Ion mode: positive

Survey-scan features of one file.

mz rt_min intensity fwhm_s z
154.999 6.79 1.7e1 5 -
145.933 6.79 1.6e1 4 -
182.987 6.79 1.5e1 4 -
111.985 6.80 2.3e1 6 -
112.960 6.80 1.9e1 10 -
159.970 6.81 1.5e1 5 -
139.990 6.81 1.3e1 7 -
141.962 6.82 4.1e1 8 -
114.971 6.84 1.2e1 5 -
112.964 6.88 1.6e1 2 -
100.510 6.88 1.5e1 21 -
130.010 6.88 1.1e1 5 -
258.888 6.88 9.1e0 4 -
114.974 6.91 1.4e1 3 -
241.884 6.93 1.1e1 7 -
159.972 6.94 1.5e1 9 -
111.521 6.94 1.2e1 16 -
143.044 6.96 1.0e1 6 -
130.012 6.97 1.5e1 4 -
184.997 6.99 1.3e1 4 -
141.964 7.00 3.5e1 14 -
557.171 7.00 2.1e1 4 -
102.013 7.01 1.0e1 4 -
497.152 7.03 3.6e1 5 -
111.984 7.04 2.2e1 3 -
100.511 7.04 1.8e1 4 -
114.974 7.05 1.2e1 10 -
143.964 7.06 1.2e1 12 -
169.987 7.07 2.0e1 9 -
110.019 7.07 2.0e1 5 -
130.009 7.08 1.6e1 3 -
145.936 7.08 1.6e1 4 -
156.968 7.09 1.2e1 6 -
601.335 7.09 1.0e1 4 -
141.003 7.09 9.5e0 6 -
158.007 7.10 2.7e1 13 -
112.960 7.10 2.0e1 4 -
171.999 7.10 1.7e1 14 -
130.013 7.12 1.5e1 6 -
301.078 7.13 1.6e1 4 -
